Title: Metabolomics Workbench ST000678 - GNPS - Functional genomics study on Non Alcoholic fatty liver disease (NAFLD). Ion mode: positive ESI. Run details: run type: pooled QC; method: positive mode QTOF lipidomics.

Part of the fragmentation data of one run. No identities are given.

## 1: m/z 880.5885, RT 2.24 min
• (119.0833,5)
• (151.0969,8)
• (184.0741,4)
• (263.1233,4)
• (333.2953,9)
• (350.3219,14)
• (397.1955,5)
• (531.2735,100)
• (548.3044,47)
• (579.5197,5)
• (626.5164,3)
• (760.4066,3)
• (820.3612,3)
• (820.5526,5)
• (862.4943,4)
• (862.5461,5)
• (863.5952,10)
• (880.6001,46)

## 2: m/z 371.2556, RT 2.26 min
• (57.0742,1)
• (59.0620,5)
• (71.0818,1)
• (83.0484,1)
• (88.0792,1)
• (88.1103,1)
• (101.0595,6)
• (111.0433,7)
• (113.1356,1)
• (129.0549,17)
• (147.0645,7)
• (241.1834,5)
• (259.1910,9)
• (311.1577,1)
• (311.1740,1)
• (313.1540,1)
• (313.1764,1)
• (330.1901,3)
• (371.2535,100)

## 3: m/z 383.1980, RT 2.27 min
• (81.0722,1)
• (83.0503,2)
• (107.0827,1)
• (119.0845,7)
• (133.1037,1)
• (135.0200,1)
• (147.0769,1)
• (147.1181,1)
• (157.1047,1)
• (159.0204,1)
• (195.0386,2)
• (211.0508,2)
• (267.1166,2)
• (283.1422,1)
• (301.1415,16)
• (301.2099,10)
• (323.1818,2)
• (323.2205,1)
• (325.2893,1)
• (327.1340,3)
• (365.3078,1)
• (365.3295,2)
• (383.1992,100)

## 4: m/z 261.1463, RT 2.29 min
• (71.9535,17)
• (98.9754,100)
• (99.9777,30)
• (100.0423,15)
• (107.0763,15)
• (149.1357,18)
• (191.0832,34)
• (201.0200,21)
• (220.0634,22)
• (244.1273,23)

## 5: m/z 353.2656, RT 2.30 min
• (59.0647,3)
• (67.0545,2)
• (74.1024,1)
• (81.0724,2)
• (95.0845,3)
• (96.0878,4)
• (110.1061,2)
• (121.1061,2)
• (127.0842,2)
• (138.1433,3)
• (195.1728,1)
• (196.1433,1)
• (210.1392,2)
• (270.1015,2)
• (270.1340,1)
• (290.2960,2)
• (295.1776,3)
• (295.1915,12)
• (297.1245,4)
• (300.2737,2)
• (308.3001,3)
• (309.1231,2)
• (311.2418,5)
• (318.2881,4)
• (335.3016,4)
• (336.2984,46)
• (336.3368,3)
• (353.2637,100)

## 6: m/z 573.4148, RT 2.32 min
• (217.0524,1)
• (217.0587,1)
• (256.9662,1)
• (261.0405,4)
• (261.0600,1)
• (295.1159,1)
• (295.1478,4)
• (295.1942,4)
• (295.2784,1)
• (317.1842,2)
• (317.2025,1)
• (411.1783,3)
• (426.3295,1)
• (453.1845,20)
• (469.1457,2)
• (471.1778,2)
• (511.2221,1)
• (513.1227,4)
• (513.1514,2)
• (513.2180,1)
• (513.2362,1)
• (513.2634,2)
• (517.2962,1)
• (555.3696,1)
• (573.4104,100)

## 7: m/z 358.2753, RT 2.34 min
• (59.0651,2)
• (95.0844,1)
• (152.0584,1)
• (191.1008,1)
• (229.0348,2)
• (241.2304,1)
• (254.2771,5)
• (254.2965,1)
• (256.9614,5)
• (269.2252,2)
• (312.2604,1)
• (312.2772,3)
• (313.1505,1)
• (340.1623,1)
• (340.3328,2)
• (340.3445,2)
• (341.0915,26)
• (341.1951,1)
• (341.2447,5)
• (341.2597,4)
• (341.2950,1)
• (358.2760,100)

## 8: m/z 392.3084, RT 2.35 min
• (71.0866,3)
• (149.0222,100)
• (150.0259,48)
• (167.0339,12)
• (168.0378,7)
• (279.1580,7)
• (280.1640,7)

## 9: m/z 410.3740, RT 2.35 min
• (59.0626,26)
• (115.0850,1)
• (132.1406,3)
• (149.0245,3)
• (150.0234,5)
• (150.0387,1)
• (151.0315,1)
• (295.2005,2)
• (352.3203,2)
• (393.2914,10)
• (393.3182,1)
• (410.3708,100)

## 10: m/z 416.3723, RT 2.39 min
• (59.0626,18)
• (88.1133,5)
• (119.0837,4)
• (120.0863,9)
• (129.0507,5)
• (175.0115,5)
• (295.1914,3)
• (296.1896,3)
• (339.2324,3)
• (339.2493,8)
• (356.2136,5)
• (371.3085,8)
• (381.3195,5)
• (381.3351,7)
• (398.2744,5)
• (398.3463,10)
• (399.2750,6)
• (399.3408,22)
• (416.3698,100)

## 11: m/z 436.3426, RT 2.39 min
• (86.0964,3)
• (113.1302,4)
• (125.0005,16)
• (149.0230,65)
• (167.0350,20)
• (184.0673,9)
• (261.0408,9)
• (261.1511,6)
• (279.1599,14)
• (279.1783,6)
• (377.1328,18)
• (391.2812,100)
• (391.3188,3)
• (395.1281,3)
• (395.2115,3)
• (395.2368,3)
• (419.2379,4)
• (419.3144,3)
• (419.3803,4)

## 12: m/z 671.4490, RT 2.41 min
• (301.1393,10)
• (393.2974,100)
• (637.3096,4)
• (654.3290,48)
• (671.4416,29)

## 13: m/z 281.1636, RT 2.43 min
• (121.0326,4)
• (122.0327,4)
• (149.0221,53)
• (150.0259,86)
• (151.0282,100)
• (206.0859,10)
• (207.0905,24)
• (281.1648,27)

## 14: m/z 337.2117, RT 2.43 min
• (59.0624,100)
• (279.0873,7)
• (337.2131,73)

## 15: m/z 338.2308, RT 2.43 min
• (59.0631,100)
• (59.0740,14)
• (60.0644,26)
• (60.0846,57)
• (84.0810,13)
• (97.0677,6)
• (100.0784,8)
• (127.0859,6)
• (149.0273,9)
• (171.1391,11)
• (209.0795,8)
• (245.2243,9)
• (255.1404,3)
• (256.2635,27)
• (275.2448,28)
• (296.1419,16)
• (303.2926,3)
• (320.3082,3)
• (320.3284,3)
• (321.1499,3)
• (321.3149,29)
• (321.3276,10)
• (338.2336,79)

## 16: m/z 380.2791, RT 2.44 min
• (102.1285,100)
• (149.0246,6)
• (170.9923,7)
• (193.1388,8)
• (195.1268,6)
• (205.0850,5)
• (222.1467,8)
• (251.0432,13)
• (251.0891,4)
• (279.1574,5)
• (297.1592,7)
• (321.2089,87)
• (322.2114,6)
• (334.2604,7)
• (339.1747,22)
• (345.1915,5)
• (363.3119,19)
• (380.2844,34)

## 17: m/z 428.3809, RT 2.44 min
• (59.0644,36)
• (88.1113,8)
• (105.0292,4)
• (179.1025,6)
• (179.1403,6)
• (308.2299,7)
• (311.2915,4)
• (327.0602,11)
• (327.2249,67)
• (329.3153,4)
• (370.3343,12)
• (387.2338,20)
• (411.1590,29)
• (411.1771,70)
• (428.3800,100)

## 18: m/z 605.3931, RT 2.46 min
• (301.1376,54)
• (321.2014,5)
• (322.2137,5)
• (323.2055,3)
• (323.2249,5)
• (327.2262,100)
• (570.3509,4)

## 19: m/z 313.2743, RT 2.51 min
• (57.0726,7)
• (65.0382,4)
• (85.1032,5)
• (91.0552,77)
• (95.0837,3)
• (97.1020,4)
• (111.1186,4)
• (123.1158,4)
• (149.0232,100)
• (193.0997,17)
• (205.0826,31)
• (212.1233,9)
• (222.1187,4)
• (239.0714,8)
• (253.2445,4)
• (263.2271,3)
• (263.2477,3)
• (281.2393,14)
• (281.2524,8)

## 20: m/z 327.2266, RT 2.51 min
• (62.0631,1)
• (62.0746,1)
• (63.0639,1)
• (83.0935,1)
• (98.9837,4)
• (152.0598,1)
• (168.0572,1)
• (174.9921,4)
• (177.1133,1)
• (215.0206,2)
• (228.0924,1)
• (250.9976,3)
• (251.0526,1)
• (286.1585,1)
• (309.2491,1)
• (310.2825,2)
• (327.2255,100)

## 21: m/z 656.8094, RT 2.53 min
• (337.0223,3)
• (525.1781,7)
• (526.1804,4)
• (527.1873,8)
• (581.2418,28)
• (582.2496,8)
• (583.2476,35)
• (584.2516,3)
• (637.3034,84)
• (638.3062,4)
• (639.3098,100)
• (640.3121,14)
• (654.3299,12)
• (656.8055,32)

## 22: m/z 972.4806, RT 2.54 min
• (525.1807,3)
• (581.2417,19)
• (637.3035,100)
• (638.3113,12)
• (654.3309,43)
• (655.3325,3)
• (972.4774,28)

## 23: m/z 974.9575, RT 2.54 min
• (581.2399,13)
• (637.3034,100)
• (638.3074,12)
• (639.3054,8)
• (640.3118,4)
• (654.3278,24)
• (659.2853,67)
• (660.2859,3)
• (966.4384,4)
• (974.9558,75)

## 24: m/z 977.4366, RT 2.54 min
• (659.2845,100)
• (660.2957,7)
• (977.4335,93)

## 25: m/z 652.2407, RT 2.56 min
• (184.0727,9)
• (579.2175,8)
• (581.2319,10)
• (635.2939,100)
• (635.3768,6)
• (637.3101,24)
• (643.3224,8)
• (644.3021,5)

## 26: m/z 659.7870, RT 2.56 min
• (659.2871,100)
• (659.7865,11)

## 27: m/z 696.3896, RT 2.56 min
• (59.0632,51)
• (60.0661,5)
• (525.1796,8)
• (581.2396,36)
• (637.3033,100)
• (638.3005,3)
• (638.3246,4)
• (694.1445,5)

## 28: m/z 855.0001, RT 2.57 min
• (525.1826,3)
• (581.2415,12)
• (582.2432,6)
• (637.3048,100)
• (638.3087,53)
• (654.3325,51)
• (654.8331,12)
• (655.3354,28)
• (659.2841,3)
• (735.2779,8)
• (855.0064,8)

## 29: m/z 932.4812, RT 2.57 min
• (581.2379,13)
• (637.3032,100)
• (654.3311,48)
• (932.4767,13)

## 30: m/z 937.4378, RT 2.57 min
• (301.1400,37)
• (583.3827,4)
• (637.3066,7)
• (638.3060,4)
• (659.2847,99)
• (937.4398,100)

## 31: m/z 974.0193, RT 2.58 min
• (581.2410,11)
• (582.2441,13)
• (583.2455,7)
• (637.3029,81)
• (638.3070,100)
• (639.3090,54)
• (640.3098,14)
• (654.3309,26)
• (655.3347,30)
• (656.3346,18)
• (657.3457,4)

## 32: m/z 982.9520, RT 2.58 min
• (581.2449,13)
• (637.3036,96)
• (638.3040,9)
• (654.3337,23)
• (675.2585,100)
• (676.2709,5)
• (982.9426,48)

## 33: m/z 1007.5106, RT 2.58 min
• (354.3347,5)
• (581.2446,7)
• (637.2986,100)
• (638.3112,8)
• (654.3323,20)
• (655.3412,4)
• (659.2689,4)
• (719.2372,5)
• (724.4065,58)
• (737.2664,4)
• (947.5208,17)
• (990.6418,3)

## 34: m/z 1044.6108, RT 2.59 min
• (391.2833,7)
• (408.3671,4)
• (581.2421,10)
• (637.3040,100)
• (654.3300,52)
• (1044.6039,30)

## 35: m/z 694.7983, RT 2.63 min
• (59.0629,26)
• (525.1782,9)
• (579.5327,57)
• (581.2434,37)
• (637.3051,100)
• (656.2761,35)
• (686.2879,45)
• (693.1414,5)
• (694.8020,93)

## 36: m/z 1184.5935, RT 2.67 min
• (397.1992,5)
• (531.2737,100)
• (548.3007,9)
• (637.3002,17)
• (654.3284,6)
• (1184.5988,56)

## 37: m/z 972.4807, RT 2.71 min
• (581.2406,13)
• (637.3034,100)
• (638.3085,7)
• (654.3298,33)
• (972.4738,31)

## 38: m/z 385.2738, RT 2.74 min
• (59.0634,6)
• (88.1102,2)
• (156.9658,2)
• (237.1065,2)
• (303.1508,3)
• (324.3279,20)
• (367.2495,1)
• (367.2684,1)
• (367.3225,6)
• (368.2699,1)
• (368.3221,3)
• (385.2736,100)

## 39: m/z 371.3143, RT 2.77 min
• (55.0570,4)
• (57.0731,4)
• (59.0623,26)
• (71.0902,5)
• (83.0493,7)
• (88.1127,4)
• (101.0225,5)
• (101.0585,12)
• (111.0420,38)
• (129.0555,100)
• (147.0636,12)
• (241.1779,21)
• (259.1923,20)
• (268.2652,4)
• (329.1929,7)
• (354.3424,28)
• (354.3687,7)

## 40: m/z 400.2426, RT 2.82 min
• (59.0654,11)
• (71.0878,11)
• (81.0682,4)
• (88.1127,100)
• (91.0580,12)
• (119.0824,6)
• (123.1136,4)
• (137.1219,5)
• (162.1340,10)
• (175.0171,17)
• (206.1910,6)
• (261.2632,6)
• (271.2350,16)
• (272.2447,7)
• (273.2449,45)
• (290.2603,7)
• (311.2724,8)
• (311.2881,8)
• (311.3074,17)
• (313.1928,3)
• (318.1139,7)
• (365.2587,8)
• (365.2884,31)
• (365.3194,11)
• (365.3396,8)
• (382.3187,15)
• (382.3317,19)
• (383.2154,8)
• (383.3032,64)
• (383.3130,8)
• (383.3383,12)
